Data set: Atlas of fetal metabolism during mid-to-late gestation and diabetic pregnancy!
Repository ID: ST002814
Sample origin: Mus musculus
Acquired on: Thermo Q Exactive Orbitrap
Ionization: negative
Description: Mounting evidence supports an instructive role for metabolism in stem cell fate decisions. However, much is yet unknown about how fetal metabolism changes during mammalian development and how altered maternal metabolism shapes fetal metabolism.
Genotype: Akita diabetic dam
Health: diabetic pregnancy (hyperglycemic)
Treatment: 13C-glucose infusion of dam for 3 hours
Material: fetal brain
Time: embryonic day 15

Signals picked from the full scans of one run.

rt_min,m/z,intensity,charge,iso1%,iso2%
4.88,74.0233,1.6e5,-,-,-
4.88,320.0101,1.4e5,-,-,-
4.88,98.0233,9.1e4,-,-,-
4.88,293.0984,8.5e4,-,-,-
4.88,278.1238,5.7e4,-,-,-
4.88,182.0116,4.9e4,-,-,-
4.88,210.0430,4.8e4,-,-,-
4.88,168.0265,4.4e4,-,-,-
4.88,100.0389,4.1e4,-,-,-
4.88,283.1326,3.8e4,-,-,-
4.88,147.0416,3.6e4,-,-,-
4.88,147.9958,3.5e4,-,-,-
4.88,337.0870,3.4e4,-,-,-
4.88,165.0756,3.4e4,-,-,-
4.88,284.1436,2.8e4,-,-,-
4.88,317.9945,2.8e4,-,-,-
4.88,357.1328,2.6e4,-,-,-
4.88,317.0997,2.6e4,-,-,-
4.88,106.9422,2.4e4,-,-,-
4.88,145.0604,2.4e4,-,-,-
4.88,266.0621,2.3e4,-,-,-
4.88,279.1271,2.0e4,-,-,-
4.88,84.0439,1.9e4,-,-,-
4.88,296.0727,1.9e4,-,-,-
4.88,244.1181,1.7e4,-,-,-
4.93,267.0728,2.2e5,-,-,-
4.93,145.9990,6.6e4,-,-,-
4.93,126.9036,5.7e4,-,-,-
4.93,104.0339,4.7e4,-,-,-
4.93,209.0227,4.7e4,-,-,-
4.93,320.0613,4.6e4,-,-,-
4.93,146.0399,3.8e4,-,-,-
4.93,310.1289,2.6e4,-,-,-
4.93,134.0809,2.5e4,-,-,-
4.93,216.0980,2.4e4,-,-,-
4.93,406.1972,2.3e4,-,-,-
4.93,184.9683,2.3e4,-,-,-
4.93,219.0974,2.0e4,-,-,-
4.98,320.1605,1.4e5,1,19,-
4.98,206.0763,5.7e4,-,-,-
4.98,369.0599,4.9e4,-,-,-
4.98,176.0009,4.4e4,-,-,-
4.98,146.0634,4.3e4,-,-,-
4.98,182.0558,4.1e4,-,-,-
4.98,404.1663,3.6e4,-,-,-
4.98,265.0563,3.5e4,-,-,-
4.98,171.0400,3.0e4,-,-,-
4.98,134.0267,2.8e4,-,-,-
4.98,199.0966,1.9e4,-,-,-
4.98,350.1196,1.8e4,-,-,-
4.98,253.2165,1.7e4,-,-,-
4.98,168.0401,1.5e4,-,-,-
5.03,225.0634,2.0e5,1,13,-
5.03,414.1693,1.2e5,1,17,-
5.03,225.0543,8.9e4,-,-,-
5.03,180.0324,4.7e4,-,-,-
5.03,429.1526,4.5e4,-,-,-
5.03,146.0233,4.0e4,-,-,-
5.03,241.0375,3.3e4,-,-,-
5.03,116.0491,3.2e4,-,-,-
5.03,336.0777,2.7e4,-,-,-
5.03,125.9895,2.5e4,-,-,-
5.03,407.1710,2.5e4,-,-,-
5.03,204.0789,2.4e4,-,-,-
5.03,377.0466,2.3e4,-,-,-
5.03,351.0624,1.9e4,-,-,-
5.03,300.9523,1.6e4,-,-,-
5.03,103.9187,1.6e4,-,-,-
5.08,122.9743,2.2e5,-,-,-
5.08,298.9556,1.4e5,-,-,-
5.08,346.0899,9.0e4,-,-,-
5.08,182.9562,8.6e4,-,-,-
5.08,99.0071,6.7e4,-,-,-
5.08,299.0070,4.8e4,-,-,-
5.08,315.0381,4.6e4,-,-,-
5.08,344.0741,4.2e4,-,-,-
5.08,329.0651,3.8e4,-,-,-
5.08,316.1158,3.8e4,-,-,-
5.08,387.1163,3.6e4,-,-,-
5.08,268.0762,2.7e4,-,-,-
5.08,158.0446,1.8e4,-,-,-
5.08,350.1083,1.7e4,-,-,-
5.08,367.1168,1.6e4,-,-,-
5.14,389.0840,1.9e5,-,-,-
5.14,199.0288,1.3e5,-,-,-
5.14,259.1292,1.2e5,-,-,-
5.14,155.0448,1.1e5,-,-,-
5.14,325.0353,1.1e5,-,-,-
5.14,425.1085,9.9e4,1,20,-
5.14,182.9545,9.3e4,-,-,-
5.14,403.1110,8.1e4,-,-,-
5.14,338.0721,6.1e4,-,-,-
5.14,293.1136,4.7e4,-,-,-
5.14,230.1025,4.2e4,-,-,-
5.14,347.0170,3.8e4,-,-,-
5.14,184.9514,3.0e4,-,-,-
5.14,124.9750,2.9e4,-,-,-
5.14,437.1682,2.5e4,-,-,-
5.14,392.0777,2.4e4,-,-,-
5.14,185.0206,2.3e4,-,-,-
5.14,203.0498,2.2e4,-,-,-
5.14,417.1269,2.1e4,-,-,-
5.14,447.0900,2.0e4,-,-,-
5.19,315.0019,2.0e5,-,-,-
5.19,390.0793,1.3e5,-,-,-
5.19,380.9876,1.1e5,1,14,-
5.19,182.8986,1.1e5,-,-,-
5.19,115.0021,9.4e4,-,-,-
5.19,225.0330,7.8e4,-,-,-
5.19,373.0530,7.1e4,-,-,-
5.19,265.0088,6.9e4,-,-,-
5.19,80.9729,6.8e4,-,-,-
5.19,450.9788,5.3e4,-,-,-
5.19,89.0454,5.1e4,-,-,-
5.19,420.1264,4.5e4,-,-,-
5.19,422.1426,4.1e4,-,-,-
5.19,379.9915,2.8e4,-,-,-
5.19,78.9571,2.7e4,-,-,-
5.19,406.0726,2.5e4,-,-,-
5.19,242.0425,2.4e4,-,-,-
5.19,203.0062,2.1e4,-,-,-
5.19,224.0368,2.1e4,-,-,-
5.19,227.0916,1.8e4,-,-,-
5.19,243.1454,1.7e4,-,-,-
5.19,94.9760,1.5e4,-,-,-
5.19,100.0026,1.4e4,-,-,-
5.24,421.0635,2.3e5,1,15,-
5.24,410.1243,2.2e5,-,-,-
5.24,303.0106,2.2e5,-,-,-
5.24,317.0173,1.7e5,-,-,-
5.24,199.0663,1.3e5,-,-,-
5.24,407.0674,7.0e4,-,-,-
5.24,199.0082,6.8e4,-,-,-
5.24,154.0495,6.4e4,-,-,-
5.24,302.0143,5.6e4,-,-,-
5.24,621.1078,5.1e4,-,-,-
5.24,121.0492,4.9e4,-,-,-
5.24,261.0113,3.6e4,-,-,-
5.24,379.0145,3.5e4,-,-,-
5.24,236.9926,3.4e4,-,-,-
5.24,443.0453,3.3e4,-,-,-
5.24,199.0209,3.1e4,-,-,-
5.24,632.1505,3.0e4,-,-,-
5.24,429.0491,3.0e4,-,-,-
5.24,381.0663,2.9e4,-,-,-
5.24,199.0600,2.7e4,-,-,-
5.24,503.0551,2.5e4,-,-,-
5.24,94.9914,2.3e4,-,-,-
5.24,610.1685,2.2e4,-,-,-
5.24,157.0242,2.1e4,-,-,-
5.24,437.0372,1.9e4,-,-,-
5.24,122.0314,1.5e4,-,-,-
5.24,250.1440,1.4e4,-,-,-
5.29,192.0322,1.4e5,1,15,-
5.29,399.0496,6.3e4,-,-,-
5.29,373.1006,4.0e4,-,-,-
5.29,199.0550,3.6e4,-,-,-
5.29,324.9925,2.1e4,-,-,-
5.29,643.0893,2.0e4,-,-,-
5.29,173.0249,1.6e4,-,-,-
5.34,381.0300,2.1e5,1,13,-
5.34,391.0318,1.4e5,-,-,-
5.34,190.9499,1.2e5,-,-,-
5.34,190.9888,1.1e5,-,-,-
5.34,116.9271,9.6e4,-,-,-
5.34,413.0455,5.0e4,-,-,-
5.34,261.0053,4.7e4,-,-,-
5.34,190.9816,3.3e4,-,-,-
5.34,390.0354,3.1e4,-,-,-
5.34,450.9469,2.8e4,-,-,-
5.34,442.1222,2.7e4,-,-,-
5.34,393.1159,2.6e4,-,-,-
5.34,414.1245,2.6e4,-,-,-
5.34,363.0718,2.2e4,-,-,-
5.34,105.0542,2.2e4,-,-,-
5.34,164.9538,2.0e4,-,-,-
5.34,326.9830,1.7e4,-,-,-
5.40,115.0022,1.1e5,-,-,-
5.40,213.0007,4.7e4,-,-,-
5.40,110.0345,3.8e4,-,-,-
5.40,264.0594,3.8e4,-,-,-
5.40,217.0148,3.7e4,-,-,-
5.40,388.0804,3.5e4,-,-,-
5.40,433.1926,2.6e4,-,-,-
5.40,182.9988,2.3e4,-,-,-
5.40,411.0299,2.2e4,-,-,-
5.40,113.0341,1.6e4,-,-,-
5.45,443.1060,2.5e5,1,16,-
5.45,146.0808,1.5e5,-,-,-
5.45,191.0869,1.4e5,-,-,-
5.45,183.0284,1.3e5,-,-,-
5.45,191.0468,1.1e5,-,-,-
5.45,371.9733,9.9e4,-,-,-
5.45,171.0650,8.0e4,-,-,-
5.45,129.0564,7.8e4,-,-,-
5.45,198.9603,7.1e4,-,-,-
5.45,129.0334,6.1e4,-,-,-
5.45,185.0262,4.3e4,-,-,-
5.45,191.0302,3.8e4,-,-,-
5.45,191.0559,3.1e4,-,-,-
